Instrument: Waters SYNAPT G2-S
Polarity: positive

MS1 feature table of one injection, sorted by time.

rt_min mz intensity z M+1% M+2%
9.55 259.115 3.2e2 - - -
9.55 120.081 3.2e2 - - -
9.63 339.250 1.5e3 - - -
9.63 427.302 1.4e3 - - -
9.63 261.110 1.1e3 - - -
9.63 353.209 1.1e3 - - -
9.63 284.815 7.9e2 - - -
9.63 368.775 7.6e2 - - -
9.63 316.762 5.6e2 - - -
9.63 427.208 4.3e2 - - -
9.63 302.079 4.3e2 - - -
9.63 329.229 4.0e2 - - -
9.63 495.331 3.9e2 - - -
9.63 493.225 3.1e2 - - -
9.63 221.162 3.1e2 - - -
9.69 415.281 1.4e3 - - -
9.69 405.172 1.2e3 - - -
9.69 114.067 1.0e3 - - -
9.69 252.877 7.3e2 - - -
9.69 398.240 6.8e2 - - -
9.69 336.837 6.8e2 - - -
9.69 384.749 4.4e2 - - -
9.69 376.219 4.3e2 - - -
9.69 136.049 3.7e2 - - -
9.69 232.171 2.6e2 - - -
9.77 187.126 1.5e3 - - -
9.77 245.100 9.2e2 - - -
9.77 471.330 9.1e2 - - -
9.77 185.115 8.0e2 - - -
9.77 243.122 7.2e2 - - -
9.77 300.789 6.8e2 - - -
9.77 247.166 6.7e2 - - -
9.77 488.782 5.5e2 - - -
9.77 320.863 4.9e2 - - -
9.77 402.357 4.7e2 - - -
9.77 255.120 4.4e2 - - -
9.77 229.106 4.4e2 - - -
9.77 201.112 4.3e2 - - -
9.77 206.877 4.1e2 - - -
9.77 377.177 3.4e2 - - -
9.77 190.097 3.4e2 - - -
9.77 684.202 3.0e2 - - -
9.77 637.243 2.7e2 - - -
9.83 216.837 1.4e3 - - -
9.83 201.073 1.1e3 - - -
9.83 353.267 1.1e3 - - -
9.83 268.850 9.7e2 - - -
9.83 250.178 7.9e2 - - -
9.83 229.069 5.8e2 - - -
9.83 443.183 4.4e2 - - -
9.83 258.278 4.4e2 - - -
9.83 121.040 3.6e2 - - -
9.83 352.811 3.4e2 - - -
9.83 237.172 3.3e2 - - -
9.83 313.162 3.2e2 - - -
9.83 287.147 3.0e2 - - -
9.83 414.215 2.8e2 - - -
9.83 420.791 2.7e2 - - -
9.83 241.106 2.4e2 - - -
9.91 301.075 1.7e3 - - -
9.91 649.423 1.6e3 - - -
9.91 350.256 4.9e2 - - -
9.91 472.813 4.8e2 - - -
9.91 180.113 4.7e2 - - -
9.91 227.126 4.4e2 - - -
9.91 352.897 4.1e2 - - -
9.91 640.726 3.9e2 - - -
9.91 637.385 3.6e2 - - -
9.91 352.800 3.3e2 - - -
9.91 436.766 3.2e2 - - -
9.91 540.799 2.9e2 - - -
9.91 126.068 2.8e2 - - -
9.97 385.271 1.7e3 - - -
9.97 139.098 6.1e2 - - -
9.97 377.209 3.8e2 - - -
9.97 222.850 3.7e2 - - -
9.97 164.107 3.3e2 - - -
9.97 609.260 3.0e2 - - -
9.97 167.080 3.0e2 - - -
10.02 179.064 1.3e3 - - -
10.02 284.820 8.6e2 - - -
10.02 333.150 5.9e2 - - -
10.02 232.811 5.6e2 - - -
10.02 245.136 4.7e2 - - -
10.02 465.173 4.5e2 - - -
10.02 174.082 4.2e2 - - -
10.02 572.740 3.6e2 - - -
10.02 505.168 3.5e2 - - -
10.02 141.067 3.4e2 - - -
10.02 137.071 3.0e2 - - -
10.02 566.884 2.2e2 - - -
10.10 162.102 7.5e2 - - -
10.10 382.316 7.2e2 - - -
10.10 193.133 4.7e2 - - -
10.16 182.058 9.3e2 - - -
10.16 301.162 8.8e2 - - -
10.16 284.296 6.6e2 - - -
10.16 303.105 5.3e2 - - -
10.16 285.204 4.6e2 - - -
10.16 588.712 3.1e2 - - -
10.24 224.029 6.9e2 - - -
10.24 201.110 4.8e2 - - -
10.24 155.154 3.8e2 - - -
10.24 373.219 3.7e2 - - -
10.24 166.134 3.5e2 - - -
10.24 277.104 3.1e2 - - -
10.24 257.100 2.9e2 - - -
10.24 294.940 2.9e2 - - -
10.24 193.110 2.3e2 - - -
10.24 207.124 2.0e2 - - -
10.30 366.142 4.9e2 - - -
10.30 148.112 3.8e2 - - -
10.30 138.092 3.1e2 - - -
10.30 308.207 2.5e2 - - -
10.30 406.175 2.4e2 - - -
10.38 174.128 1.2e3 - - -
10.38 284.825 6.8e2 - - -
10.38 436.857 6.2e2 - - -
10.38 136.022 5.8e2 - - -
10.38 174.103 4.2e2 - - -
10.38 352.807 3.6e2 - - -
10.38 304.299 3.2e2 - - -
10.38 817.658 2.3e2 - - -
10.43 136.113 7.5e2 - - -
10.43 331.210 6.5e2 - - -
10.43 305.157 4.2e2 - - -
10.43 359.104 3.4e2 - - -
10.43 404.825 2.8e2 - - -
10.49 152.119 7.1e2 - - -
10.49 421.149 6.4e2 - - -
10.49 650.849 4.6e2 - - -
10.49 227.128 4.3e2 - - -
10.49 682.788 3.8e2 - - -
10.49 359.204 3.4e2 - - -
10.49 184.112 3.0e2 - - -
10.49 631.276 2.9e2 - - -
10.49 172.153 2.7e2 - - -
10.49 698.770 2.5e2 - - -
10.49 566.891 2.4e2 - - -
10.49 606.782 2.2e2 - - -
10.57 377.121 1.2e3 - - -
10.57 368.779 3.9e2 - - -
10.57 464.862 2.6e2 - - -
10.57 386.842 2.6e2 - - -
10.63 336.840 3.3e2 - - -
10.63 294.937 2.9e2 - - -
10.63 199.095 2.6e2 - - -
10.63 202.134 2.2e2 - - -
10.71 257.136 1.2e3 - - -
10.71 213.146 8.7e2 - - -
10.71 259.116 4.8e2 - - -
10.71 637.244 3.5e2 - - -
10.71 190.100 2.7e2 - - -
10.71 206.876 2.6e2 - - -
10.71 104.959 2.3e2 - - -
10.76 123.092 1.7e3 - - -
10.76 158.097 9.7e2 - - -
10.76 125.091 9.4e2 - - -
10.76 150.103 7.8e2 - - -
10.76 750.785 5.7e2 - - -
10.76 376.216 5.0e2 - - -
10.76 221.162 3.3e2 - - -
10.76 417.115 2.9e2 - - -
10.76 251.045 2.6e2 - - -
10.76 204.113 1.8e2 - - -
10.84 289.125 7.4e2 - - -
10.84 243.118 6.7e2 - - -
10.84 157.084 5.8e2 - - -
10.84 179.118 5.1e2 - - -
10.84 347.131 4.3e2 - - -
10.84 376.258 3.9e2 - - -
10.84 329.208 3.2e2 - - -
10.84 420.884 3.0e2 - - -
10.84 536.163 3.0e2 - - -
10.84 360.362 2.5e2 - - -
10.84 740.749 2.3e2 - - -
10.84 595.232 2.3e2 - - -
10.84 361.245 2.0e2 - - -
10.90 234.894 4.1e2 - - -
10.90 182.191 3.3e2 - - -
10.90 274.098 3.2e2 - - -
10.90 343.172 3.0e2 - - -
10.90 150.977 2.8e2 - - -
10.90 120.081 2.6e2 - - -
10.90 155.119 2.5e2 - - -
10.90 164.082 2.4e2 - - -
10.90 217.145 2.2e2 - - -
10.90 808.741 2.1e2 - - -
10.90 299.182 1.8e2 - - -
10.96 441.296 1.7e3 1 35 -
10.96 135.004 4.5e2 - - -
10.96 188.118 4.1e2 - - -
10.96 435.167 3.9e2 - - -
10.96 249.048 3.8e2 - - -
10.96 181.096 3.6e2 - - -
10.96 380.899 3.1e2 - - -
10.96 175.123 3.0e2 - - -
10.96 355.287 2.9e2 - - -
10.96 366.242 2.4e2 - - -
10.96 634.879 1.9e2 - - -
11.03 310.914 6.6e2 - - -
11.03 264.845 4.9e2 - - -
11.03 489.193 3.1e2 - - -
11.03 168.139 3.0e2 - - -
11.03 391.156 2.5e2 - - -
11.03 604.779 2.4e2 - - -
11.03 378.125 2.3e2 - - -
11.03 688.742 2.2e2 - - -
11.03 231.099 2.2e2 - - -
11.03 126.066 2.1e2 - - -
11.09 452.831 4.3e2 - - -
11.09 164.129 3.3e2 - - -
11.09 203.129 3.0e2 - - -
11.09 461.137 1.8e2 - - -
11.09 846.698 1.8e2 - - -
11.17 261.131 8.8e2 - - -
11.17 243.120 8.2e2 - - -
11.17 368.871 6.1e2 - - -
11.17 383.124 5.2e2 - - -
11.17 367.153 5.0e2 - - -
11.17 220.108 3.9e2 - - -
11.17 149.109 3.3e2 - - -
11.17 139.125 3.3e2 - - -
11.17 400.822 3.2e2 - - -
11.17 350.267 3.1e2 - - -
11.17 166.951 3.0e2 - - -
11.17 172.096 2.7e2 - - -
11.17 817.671 2.7e2 - - -
11.17 329.231 2.6e2 - - -
11.17 313.162 2.5e2 - - -
11.17 218.128 2.4e2 - - -
11.17 192.137 2.4e2 - - -
11.17 338.284 2.0e2 - - -
11.23 176.118 7.1e2 - - -
11.23 164.118 6.2e2 - - -
11.23 734.805 5.5e2 - - -
11.23 818.763 3.7e2 - - -
11.23 588.808 3.5e2 - - -
11.23 206.130 3.5e2 - - -
11.23 362.150 3.1e2 - - -
11.23 471.288 2.9e2 - - -
11.23 126.112 2.5e2 - - -
11.23 153.065 2.2e2 - - -
11.23 272.153 2.1e2 - - -
11.31 382.320 4.1e2 - - -
11.31 802.795 4.0e2 - - -
11.31 165.139 3.2e2 - - -
11.31 189.052 3.1e2 - - -
11.31 505.171 2.8e2 - - -
11.31 536.793 2.8e2 - - -
11.31 132.079 2.7e2 - - -
11.31 691.495 2.3e2 - - -
11.31 370.868 2.2e2 - - -
11.36 114.092 4.2e2 - - -
11.36 164.144 4.0e2 - - -
11.36 166.134 3.3e2 - - -
11.36 190.097 3.1e2 - - -
11.36 353.079 2.8e2 - - -
11.36 149.023 1.9e2 - - -
11.36 152.023 1.7e2 - - -
11.36 176.082 1.7e2 - - -
11.42 421.146 7.9e2 - - -
11.42 240.003 4.9e2 - - -
11.42 285.130 3.2e2 - - -
11.42 302.080 3.1e2 - - -
11.42 177.102 3.1e2 - - -
11.42 143.959 2.6e2 - - -
11.42 232.169 2.5e2 - - -
11.42 126.103 2.3e2 - - -
11.42 385.292 2.2e2 - - -
11.42 218.139 2.0e2 - - -
11.50 610.177 4.8e2 - - -
11.50 630.785 4.5e2 - - -
11.50 617.247 2.7e2 - - -
11.50 172.153 2.4e2 - - -
11.50 259.150 2.3e2 - - -
11.50 167.093 2.2e2 - - -
11.56 230.248 9.0e2 - - -
11.56 121.077 3.0e2 - - -
11.56 435.166 2.9e2 - - -
11.56 118.066 2.4e2 - - -
11.56 173.107 2.3e2 - - -
11.63 478.837 1.2e3 - - -
11.63 485.301 6.8e2 - - -
11.63 213.144 5.5e2 - - -
11.63 151.123 5.3e2 - - -
11.63 194.129 4.1e2 - - -
11.63 366.138 3.3e2 - - -
11.63 204.125 3.2e2 - - -
11.63 259.094 2.5e2 - - -
11.63 159.092 2.4e2 - - -
11.63 208.144 1.8e2 - - -
11.63 244.123 1.6e2 - - -
11.69 779.149 8.4e2 1 62 92
11.69 389.094 6.6e2 - - -
11.69 758.219 5.8e2 1 76 -
11.69 139.097 5.3e2 - - -
11.69 191.130 4.6e2 - - -
11.69 549.194 3.6e2 - - -
11.69 395.877 2.4e2 - - -
11.69 684.204 2.3e2 - - -
11.69 368.426 2.0e2 - - -
11.69 363.102 1.9e2 - - -
11.77 333.094 1.3e3 - - -
11.77 357.146 1.2e3 - - -
11.77 373.121 9.5e2 - - -
11.77 382.314 6.5e2 - - -
11.77 139.087 5.3e2 - - -
11.77 766.755 5.1e2 - - -
11.77 311.256 4.9e2 - - -
11.77 650.845 4.4e2 - - -
11.77 355.152 3.8e2 - - -
11.77 714.742 3.5e2 - - -
11.77 425.133 3.3e2 - - -
11.77 441.109 3.0e2 - - -
11.77 241.106 2.5e2 - - -
11.77 156.080 2.4e2 - - -
11.83 377.213 4.5e2 - - -
11.83 113.072 2.6e2 - - -
11.83 171.063 2.0e2 - - -
11.83 140.082 1.6e2 - - -
11.88 236.167 5.5e2 - - -
11.88 167.118 4.5e2 - - -
11.88 124.076 3.6e2 - - -
11.88 337.235 3.0e2 - - -
11.88 152.107 2.5e2 - - -
11.88 140.069 2.4e2 - - -
11.88 493.224 2.2e2 - - -
11.88 184.890 2.1e2 - - -
11.96 374.123 3.0e2 - - -
11.96 831.674 3.0e2 - - -
11.96 150.091 2.9e2 - - -
11.96 108.949 2.5e2 - - -
11.96 200.184 2.3e2 - - -
11.96 289.160 2.2e2 - - -
12.02 218.106 6.2e2 - - -
12.02 255.119 3.3e2 - - -
12.02 630.776 2.7e2 - - -
12.02 163.087 2.5e2 - - -
12.02 132.081 2.2e2 - - -
12.10 175.134 5.8e2 - - -
12.10 216.129 5.1e2 - - -
12.10 190.134 3.9e2 - - -
12.10 259.153 3.5e2 - - -
12.10 172.151 2.1e2 - - -
12.10 207.124 1.7e2 - - -
12.15 150.130 3.4e2 - - -
12.15 768.757 3.3e2 - - -
12.15 376.221 3.0e2 - - -
12.15 168.138 3.0e2 - - -
12.15 294.940 2.7e2 - - -
12.15 438.856 2.3e2 - - -
12.15 164.081 2.2e2 - - -
12.23 231.120 6.2e2 - - -
12.23 199.094 2.3e2 - - -
12.23 752.785 2.2e2 - - -
12.23 359.204 2.2e2 - - -
12.23 325.273 1.7e2 - - -
12.29 494.811 5.2e2 - - -
12.29 302.078 2.8e2 - - -
12.29 787.579 2.4e2 - - -
12.29 162.128 2.3e2 - - -
12.35 192.138 3.6e2 - - -
12.35 104.071 2.8e2 - - -
12.35 181.096 1.6e2 - - -
12.43 315.177 7.7e2 - - -
12.43 249.050 4.9e2 - - -
12.43 150.978 4.1e2 - - -
12.43 761.565 3.8e2 - - -
12.43 148.112 3.5e2 - - -
12.43 187.145 3.1e2 - - -
12.43 234.892 2.6e2 - - -
12.43 445.167 2.2e2 - - -
12.48 109.076 1.2e3 - - -
12.48 137.108 1.1e3 - - -
12.48 144.081 5.3e2 - - -
12.48 400.217 4.6e2 - - -
12.48 562.798 4.0e2 - - -
12.48 533.220 3.0e2 - - -
12.48 174.091 2.3e2 - - -
12.48 792.764 1.6e2 - - -
12.56 130.066 6.0e2 - - -
12.56 258.278 4.1e2 - - -
12.56 161.108 3.7e2 - - -
12.56 510.784 2.9e2 - - -
12.56 232.170 2.8e2 - - -
12.56 136.049 2.5e2 - - -
12.56 345.187 2.5e2 - - -
12.62 111.092 1.1e3 - - -
12.62 377.119 9.8e2 - - -
12.62 233.078 9.2e2 - - -
12.62 289.068 7.6e2 - - -
12.62 259.115 5.9e2 - - -
12.62 103.076 5.8e2 - - -
12.62 582.864 5.6e2 - - -
12.62 382.317 5.4e2 - - -
12.62 430.389 3.4e2 - - -
12.62 616.810 3.4e2 - - -
12.62 376.260 3.3e2 - - -
12.62 393.296 2.4e2 - - -
